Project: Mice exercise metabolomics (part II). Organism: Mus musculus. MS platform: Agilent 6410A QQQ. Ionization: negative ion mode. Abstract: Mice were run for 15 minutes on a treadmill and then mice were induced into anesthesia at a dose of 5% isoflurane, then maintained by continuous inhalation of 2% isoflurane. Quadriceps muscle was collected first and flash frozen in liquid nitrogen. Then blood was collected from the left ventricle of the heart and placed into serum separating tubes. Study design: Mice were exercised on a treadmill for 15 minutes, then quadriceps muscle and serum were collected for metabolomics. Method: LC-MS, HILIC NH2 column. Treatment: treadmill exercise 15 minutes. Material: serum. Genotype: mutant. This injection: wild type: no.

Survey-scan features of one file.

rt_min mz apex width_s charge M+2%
8.93 417.073 1.1e3 14 - -
8.93 329.093 8.4e2 17 - -
8.93 218.994 8.3e2 22 - -
8.94 328.964 1.1e3 15 - -
8.94 330.975 1.0e3 37 - -
8.96 710.972 2.4e3 31 - -
8.96 109.042 1.5e3 23 - -
8.96 235.181 8.2e2 23 - -
8.98 167.045 2.3e3 22 - -
8.98 272.091 1.2e3 19 - -
8.98 263.056 9.1e2 12 - -
8.99 738.499 3.1e3 41 - -
8.99 697.463 1.3e3 24 2 -
9.01 125.097 1.5e3 19 - -
9.03 159.104 3.7e3 15 1 -
9.03 197.808 2.1e3 44 - -
9.03 183.964 2.0e3 26 - -
9.03 205.020 1.5e3 20 - -
9.03 200.131 1.0e3 9 - -
9.04 711.478 3.7e3 33 - -
9.04 187.099 3.5e3 16 1 -
9.04 59.015 1.5e3 41 - -
9.06 739.004 2.1e3 36 - -
9.08 261.057 3.0e3 17 1 -
9.08 280.985 1.1e3 20 - -
9.08 227.200 8.9e2 7 - -
9.09 711.982 3.3e3 23 2 -
9.09 172.959 2.1e3 23 - -
9.09 727.003 1.8e3 34 - -
9.09 130.993 1.5e3 44 - -
9.09 325.023 1.1e3 13 - -
9.11 171.139 1.9e3 45 - -
9.11 208.937 1.6e3 7 - -
9.11 208.073 1.5e3 13 - -
9.11 154.947 1.0e3 23 - -
9.13 248.045 1.8e3 13 - -
9.13 274.052 1.6e3 5 - -
9.13 739.506 1.4e3 31 - -
9.13 194.906 9.6e2 12 - -
9.13 129.093 8.3e2 4 - -
9.16 726.498 3.3e3 44 1 -
9.18 698.973 1.2e3 24 1 -
9.18 230.997 1.2e3 5 - -
9.19 208.945 2.1e3 4 - -
9.19 134.904 2.0e3 4 - -
9.19 345.098 1.5e3 5 - -
9.19 194.916 1.3e3 4 - -
9.19 347.115 1.0e3 19 - -
9.19 125.106 8.9e2 5 - -
9.21 171.149 1.4e3 4 - -
9.21 168.044 1.1e3 5 - -
9.21 136.900 9.7e2 5 - -
9.23 712.486 3.2e3 23 1 -
9.23 152.013 1.6e3 4 - -
9.23 154.955 1.4e3 5 - -
9.23 325.113 1.0e3 10 - -
9.24 698.471 1.6e3 36 1 -
9.26 346.121 2.4e3 6 - -
9.28 285.104 2.4e3 13 - -
9.28 262.137 1.5e3 14 - -
9.28 152.004 1.2e3 13 - -
9.28 168.034 1.2e3 11 - -
9.29 283.265 2.8e3 42 1 -
9.29 157.124 2.3e3 44 - -
9.29 128.037 1.5e3 27 - -
9.29 118.052 1.1e3 26 - -
9.31 193.053 1.7e3 42 - -
9.31 130.995 1.3e3 13 - -
9.31 230.987 1.2e3 16 - -
9.33 280.985 9.5e2 18 - -
9.34 176.046 1.4e3 34 - -
9.34 227.202 1.1e3 34 - -
9.34 341.033 9.6e2 29 - -
9.36 339.036 2.2e3 28 - -
9.36 737.993 1.7e3 24 - -
9.36 616.362 1.3e3 12 2 -
9.36 194.908 9.5e2 18 - -
9.38 208.071 1.3e3 33 - -
9.38 327.019 8.5e2 24 - -
9.38 209.069 8.1e2 7 - -
9.39 713.994 1.4e3 20 - -
9.39 325.105 1.1e3 22 - -
9.43 195.043 1.5e3 20 - -
9.43 130.993 1.3e3 19 - -
9.44 334.151 1.2e3 16 - -
9.48 143.109 1.9e3 33 - -
9.48 329.095 1.5e3 24 - -
9.48 880.024 8.3e2 30 - -
9.49 325.023 1.6e3 16 - -
9.49 570.280 1.1e3 8 - -
9.49 271.093 8.4e2 10 - -
9.49 487.289 8.2e2 7 - -
9.51 274.053 3.4e3 30 - -
9.51 330.081 1.5e3 30 - -
9.51 271.157 9.8e2 22 - -
9.53 317.095 1.3e3 19 - -
9.54 316.064 1.6e3 28 - -
9.54 276.051 1.4e3 29 - -
9.54 288.068 1.1e3 29 - -
9.54 417.074 1.1e3 30 - -
9.54 251.036 1.1e3 23 - -
9.54 235.042 1.0e3 21 - -
9.54 265.146 9.2e2 12 - -
9.56 569.273 1.9e3 12 - -
9.56 195.038 1.5e3 15 - -
9.56 217.120 1.5e3 17 - -
9.56 256.237 1.3e3 34 - -
9.58 345.090 3.0e3 26 - -
9.58 325.028 1.5e3 9 - -
9.58 257.927 8.3e2 7 - -
9.59 592.362 1.6e3 10 2 -
9.59 182.011 1.5e3 25 - -
9.59 262.058 1.2e3 12 - -
9.59 1185.736 1.1e3 11 1 -
9.61 1187.751 1.2e3 10 1 42
9.61 88.041 1.1e3 11 - -
9.63 593.365 1.9e3 10 2 -
9.63 331.106 1.6e3 31 - -
9.63 232.924 1.6e3 6 - -
9.63 388.133 1.3e3 27 - -
9.63 332.076 1.1e3 30 - -
9.63 522.281 1.0e3 11 - -
9.64 297.128 3.6e3 10 - -
9.64 258.922 3.3e3 14 1 -
9.64 172.958 2.5e3 28 - -
9.64 312.909 1.9e3 13 - -
9.64 232.927 1.6e3 12 - -
9.64 689.442 1.4e3 25 - -
9.64 347.092 1.4e3 22 - -
9.64 130.063 1.2e3 14 - -
9.64 121.030 1.1e3 18 - -
9.64 332.916 1.0e3 16 - -
9.64 250.982 1.0e3 11 - -
9.64 137.036 9.2e2 20 - -
9.66 283.092 3.5e3 13 - -
9.66 329.092 1.4e3 12 - -
9.66 181.966 1.3e3 15 - -
9.66 154.947 1.3e3 18 - -
9.66 336.897 9.5e2 10 - -
9.66 257.922 9.5e2 11 - -
9.66 594.375 8.9e2 11 - -
9.66 389.018 8.8e2 14 - -
9.66 314.907 8.2e2 13 - -
9.66 389.122 8.2e2 26 - -
9.66 544.277 8.1e2 14 - -
9.66 284.101 8.1e2 5 - -
9.68 330.922 1.8e3 19 - -
9.68 173.086 1.7e3 11 - -
9.68 162.839 1.5e3 50 - -
9.68 334.150 1.4e3 10 - -
9.68 392.959 1.0e3 7 - -
9.68 198.955 9.9e2 9 - -
9.68 356.995 9.6e2 16 - -
9.68 278.115 8.9e2 10 - -
9.69 285.100 2.8e3 28 - -
9.71 275.113 1.5e3 8 - -
9.71 347.089 1.2e3 11 - -
9.71 323.099 1.0e3 7 - -
9.73 113.036 3.1e3 15 - -
9.73 134.895 3.0e3 41 - -
9.73 205.018 2.1e3 9 - -
9.73 300.037 2.0e3 10 - -
9.73 212.022 1.8e3 21 - -
9.73 136.892 1.4e3 39 - -
9.73 308.087 1.1e3 9 - -
9.73 310.083 8.8e2 9 - -
9.74 419.087 3.1e3 7 - -
9.74 405.070 3.0e3 9 1 -
9.74 280.982 1.2e3 18 - -
9.76 193.000 2.3e3 11 - -
9.76 269.981 1.8e3 15 - -
9.76 287.989 1.3e3 11 - -
9.76 289.987 1.1e3 11 - -
9.76 535.172 9.0e2 7 - -
9.76 194.991 8.6e2 5 - -
9.79 115.074 1.7e3 13 - -
9.81 223.013 2.3e3 15 - -
9.81 1033.986 8.7e2 110 - -
9.84 188.170 8.9e2 23 - -
9.88 405.076 1.1e3 4 - -
9.88 92.929 9.8e2 19 - -
9.88 111.007 8.2e2 17 - -
9.89 712.484 8.2e2 22 - -
9.91 146.983 3.4e3 20 - -
9.91 171.028 3.0e3 22 - -
9.91 129.016 9.7e2 18 - -
9.93 301.095 1.8e3 23 - -
9.94 476.152 1.4e3 12 - -
9.94 373.003 1.1e3 13 - -
9.94 315.109 9.2e2 19 - -
9.96 217.011 1.7e3 12 - -
9.98 433.122 1.8e3 10 - -
9.98 202.046 1.2e3 9 - -
9.99 387.113 8.6e2 27 - -
10.01 315.046 2.0e3 28 - -
10.01 297.227 1.0e3 8 - -
10.03 367.103 1.4e3 11 - -
10.04 275.093 2.6e3 20 - -
10.04 178.099 1.9e3 20 - -
10.06 648.216 1.6e3 19 - -
10.06 167.102 1.6e3 18 - -
10.06 364.130 1.5e3 23 - -
10.06 1042.403 1.3e3 14 1 -
10.08 905.336 2.3e3 18 1 -
10.11 1041.401 2.4e3 14 - -
10.11 151.052 2.2e3 20 - -
10.11 277.086 1.3e3 19 - -
10.11 180.993 9.1e2 16 - -
10.11 413.079 8.2e2 20 - -
10.13 1085.384 9.6e2 17 - -
10.13 576.155 8.7e2 21 - -
10.13 1099.362 8.5e2 16 1 55
10.14 137.037 2.1e3 6 - -
10.14 307.104 1.1e3 6 - -
10.14 217.055 9.7e2 6 - -
10.16 323.098 3.3e3 22 - -
10.16 837.256 1.4e3 20 1 50
10.16 205.020 1.1e3 9 - -
10.16 504.231 9.7e2 18 - -
10.18 575.151 2.9e3 24 - -
10.18 1083.386 1.8e3 12 1 -
10.18 577.150 1.4e3 21 1 -
10.18 214.050 9.3e2 10 - -
10.18 241.215 8.3e2 17 - -
10.19 172.100 9.7e2 12 - -
10.21 633.112 9.6e2 22 - -
10.23 160.063 2.4e3 12 - -
10.23 665.215 1.3e3 19 - -
10.23 562.180 1.2e3 24 1 -
10.23 258.079 1.0e3 6 - -
10.24 129.020 9.7e2 15 - -
10.24 635.108 9.6e2 19 - -
10.24 162.842 9.1e2 8 - -
10.26 193.055 1.6e3 19 - -
10.26 879.241 1.4e3 14 1 73
10.26 371.005 1.4e3 21 - -
10.26 359.034 1.4e3 17 - -
10.26 301.090 1.1e3 32 - -
10.28 332.105 1.2e3 29 - -
10.28 324.095 1.1e3 35 - -
10.29 675.094 1.6e3 17 - -
10.29 703.189 1.1e3 16 - -
10.29 358.034 1.1e3 14 - -
10.31 171.139 1.4e3 72 - -
10.33 146.082 3.3e3 10 - -
10.33 677.092 1.4e3 17 1 -
10.33 222.017 8.1e2 21 - -
10.34 319.056 2.6e3 32 1 -
10.34 134.896 2.6e3 27 - -
10.34 88.041 1.2e3 10 - -
10.36 414.989 2.9e3 25 - -
10.36 377.015 1.5e3 29 - -
10.36 268.085 1.1e3 19 - -
10.36 430.965 1.0e3 21 - -
10.36 199.170 9.2e2 31 - -
10.36 452.178 9.0e2 12 - -
10.38 458.225 2.8e3 13 1 -
10.38 438.160 1.4e3 8 - -
10.38 470.948 1.2e3 25 - -
10.39 412.991 3.2e3 25 - -
10.39 472.947 1.7e3 28 - -
10.39 276.060 1.3e3 8 - -
10.39 416.989 1.1e3 18 - -
10.43 298.990 1.0e3 9 - -
10.44 129.093 8.4e2 72 - -
10.44 474.951 8.3e2 25 - -
10.46 359.039 1.2e3 16 - -
10.46 413.079 1.1e3 7 - -
10.46 230.986 1.1e3 51 - -
10.46 434.973 9.1e2 19 - -
10.48 416.995 1.1e3 15 - -
10.49 270.976 1.8e3 24 - -
10.49 379.013 1.0e3 20 - -
10.51 309.110 2.1e3 13 - -
10.51 288.987 1.2e3 18 - -
10.51 132.919 9.1e2 17 - -
10.54 256.852 1.6e3 8 - -
10.54 331.106 9.4e2 26 - -
10.56 274.055 2.0e3 35 - -
10.56 121.031 9.5e2 73 - -
10.56 152.996 8.2e2 12 - -
10.58 216.099 1.4e3 15 - -
10.59 181.022 1.7e3 16 - -
10.59 280.985 1.1e3 76 - -
10.59 173.025 8.7e2 9 - -
10.61 205.016 9.8e2 14 - -
10.61 268.801 9.8e2 16 - -
10.61 325.021 9.5e2 29 - -
10.63 250.837 9.1e2 33 - -
10.63 127.002 9.1e2 35 - -
10.63 276.052 9.0e2 22 - -
10.63 806.988 8.1e2 70 - -
10.64 256.238 1.2e3 6 - -
10.64 223.021 8.2e2 8 - -
10.66 134.899 2.3e3 25 - -
10.66 321.122 1.7e3 15 - -
10.66 150.887 1.5e3 37 - -
10.68 176.047 1.8e3 66 - -
10.68 154.946 1.6e3 30 - -
10.68 185.023 1.1e3 13 - -
10.68 98.953 9.6e2 22 - -
10.68 180.927 8.6e2 18 - -
10.69 198.894 2.0e3 28 - -
10.69 194.906 9.4e2 7 - -
10.69 230.988 9.2e2 44 - -
10.71 149.046 1.1e3 11 - -
10.71 880.022 8.3e2 68 - -
10.73 258.850 1.6e3 31 - -
10.73 122.969 1.3e3 33 - -
10.74 152.939 1.9e3 40 - -
10.74 268.804 1.1e3 8 - -
10.76 134.896 2.9e3 14 - -
10.76 208.072 1.1e3 48 - -
10.76 198.964 8.9e2 54 - -
10.76 118.971 8.5e2 42 - -
10.76 177.042 8.3e2 19 - -
10.79 210.934 9.7e2 18 - -
10.79 240.883 8.4e2 10 - -
10.81 193.054 1.7e3 58 - -
10.81 256.853 1.6e3 25 - -
10.81 188.940 1.6e3 32 - -
10.83 116.970 2.8e3 80 - -
10.83 208.937 1.9e3 36 - -
10.83 256.235 1.1e3 12 - -
10.83 250.835 1.0e3 11 - -
10.84 92.929 3.1e3 39 - -
10.84 181.018 2.0e3 8 - -
10.84 286.910 1.2e3 29 - -
10.84 246.898 1.0e3 30 - -
10.88 232.925 1.8e3 24 - -
10.88 152.885 1.8e3 38 - -
10.88 200.890 1.3e3 15 - -
10.88 263.053 8.2e2 9 - -
10.89 94.926 2.4e3 34 - -
10.89 154.946 1.9e3 20 - -
10.91 256.238 1.2e3 26 - -
10.91 180.931 8.2e2 8 - -
10.93 255.111 2.1e3 15 - -
10.93 469.101 1.6e3 20 - -
10.94 173.106 3.9e3 52 - -
10.94 233.003 9.6e2 33 - -
10.96 176.985 2.9e3 55 - -
10.96 181.011 1.5e3 7 - -
10.96 258.847 1.1e3 7 - -
11.01 142.022 1.2e3 88 - -
11.01 545.161 8.6e2 13 - -
11.04 649.062 2.6e3 15 1 -
11.04 327.021 2.0e3 8 1 39
11.04 364.997 1.9e3 21 - -
11.04 137.036 9.8e2 27 - -
11.06 400.973 3.5e3 22 - -
11.06 647.064 2.9e3 14 - -
11.06 329.087 1.9e3 20 - -
11.06 458.931 1.6e3 25 - -
11.06 127.052 1.4e3 18 - -
11.06 422.957 1.2e3 21 - -
11.06 174.065 1.0e3 21 - -
11.06 367.010 8.3e2 14 - -
11.08 487.205 2.3e3 16 1 -
11.08 329.083 2.2e3 7 1 -
11.08 327.023 2.0e3 17 1 -
11.08 495.169 2.0e3 8 1 -
11.08 489.165 1.7e3 8 1 -
11.08 553.128 1.5e3 12 1 33
11.08 299.041 1.4e3 8 - -
11.08 402.970 1.3e3 22 - -
11.08 969.366 1.2e3 8 1 -
11.08 226.239 1.1e3 13 - -
11.08 181.007 1.1e3 17 - -
11.08 164.086 1.1e3 12 - -
11.08 593.102 8.7e2 12 - -
11.08 309.065 8.3e2 8 - -
11.09 779.235 3.8e3 9 1 42
11.09 837.193 2.4e3 11 1 71
11.09 547.124 1.6e3 7 - -
11.09 384.981 1.3e3 21 - -
11.09 240.037 1.3e3 15 - -
11.09 163.101 1.2e3 15 - -
11.09 356.994 1.0e3 8 - -
11.09 705.022 1.0e3 13 - -
11.09 223.020 8.8e2 9 - -
11.09 321.015 8.7e2 15 - -
11.11 895.153 1.0e3 10 1 103
11.11 365.055 9.1e2 12 - -
11.11 227.201 9.1e2 29 - -
11.11 1027.324 9.1e2 10 1 50
11.11 709.012 8.2e2 13 - -
11.13 269.064 2.7e3 17 - -
11.13 362.999 2.6e3 20 - -
11.13 651.060 9.9e2 13 - -
11.13 306.047 9.1e2 16 - -
11.13 218.058 8.1e2 9 - -
11.14 707.018 1.5e3 15 - -
11.18 398.976 3.5e3 25 - -
11.18 179.056 1.7e3 10 - -
11.18 342.020 1.4e3 19 - -
11.19 420.958 1.1e3 24 - -
11.19 460.926 9.7e2 22 - -
11.21 451.091 2.0e3 41 - -
11.21 456.933 1.2e3 25 - -
